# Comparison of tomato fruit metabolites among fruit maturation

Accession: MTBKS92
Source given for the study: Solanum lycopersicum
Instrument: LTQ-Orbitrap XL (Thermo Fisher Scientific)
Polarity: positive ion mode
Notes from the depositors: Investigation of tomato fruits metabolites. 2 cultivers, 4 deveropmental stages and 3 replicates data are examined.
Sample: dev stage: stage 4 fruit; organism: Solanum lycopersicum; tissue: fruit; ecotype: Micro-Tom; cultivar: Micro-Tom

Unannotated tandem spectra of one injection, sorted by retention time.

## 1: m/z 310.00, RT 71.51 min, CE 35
265.32 30
291.70 100
297.28 76

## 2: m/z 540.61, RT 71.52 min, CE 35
522.71 4
534.61 100
535.40 3
536.01 3
540.82 2

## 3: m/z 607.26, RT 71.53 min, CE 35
606.91 100

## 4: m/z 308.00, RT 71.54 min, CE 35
233.81 11
289.86 26
290.75 100
295.96 18

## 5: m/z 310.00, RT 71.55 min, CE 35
251.93 14
274.05 25
289.91 70
291.28 100
291.89 75

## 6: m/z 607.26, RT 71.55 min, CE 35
606.88 100

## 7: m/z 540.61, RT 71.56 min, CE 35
522.77 5
534.60 100

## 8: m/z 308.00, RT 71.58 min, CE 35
173.81 35
249.01 39
261.89 9
265.82 81
272.75 24
290.97 100
305.69 18

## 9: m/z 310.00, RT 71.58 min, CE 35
208.08 13
281.85 40
283.03 21
286.76 21
289.88 17
291.79 100

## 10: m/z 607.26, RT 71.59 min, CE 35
606.91 100

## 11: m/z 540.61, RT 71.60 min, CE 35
522.72 4
534.62 100
540.90 2

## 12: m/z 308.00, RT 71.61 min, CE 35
243.89 25
279.77 100

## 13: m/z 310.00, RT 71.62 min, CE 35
252.06 13
288.76 21
291.87 100
292.85 73

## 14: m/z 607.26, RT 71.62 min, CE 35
606.86 100

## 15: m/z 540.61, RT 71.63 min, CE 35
522.72 5
534.60 100
535.43 3
540.72 2

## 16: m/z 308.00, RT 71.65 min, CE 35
287.80 100
289.94 70

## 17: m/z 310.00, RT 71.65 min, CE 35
263.86 10
268.82 71
273.79 9
288.85 24
291.87 100
292.72 11

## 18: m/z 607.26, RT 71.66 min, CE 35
606.90 100

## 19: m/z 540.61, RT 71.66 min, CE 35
326.68 2
522.82 5
534.63 100
536.23 3
540.76 3

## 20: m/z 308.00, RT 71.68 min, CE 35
266.82 24
273.08 17
289.82 26
290.69 100

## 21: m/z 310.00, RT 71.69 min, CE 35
212.12 21
289.03 35
291.24 100
292.03 19
292.78 11

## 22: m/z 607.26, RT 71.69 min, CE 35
606.84 100

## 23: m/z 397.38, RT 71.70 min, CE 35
378.69 100

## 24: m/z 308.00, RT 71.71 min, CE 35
266.77 44
289.84 100
291.12 19

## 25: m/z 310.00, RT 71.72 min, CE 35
268.82 8
289.03 47
291.89 100
293.11 18

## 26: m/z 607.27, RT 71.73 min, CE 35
606.92 100

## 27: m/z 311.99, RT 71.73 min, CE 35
280.88 51
285.86 25
294.71 100

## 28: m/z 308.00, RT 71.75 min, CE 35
279.74 83
289.73 70
294.91 100

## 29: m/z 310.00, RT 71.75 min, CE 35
246.22 66
251.80 59
281.74 100

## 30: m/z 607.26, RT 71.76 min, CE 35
606.86 100
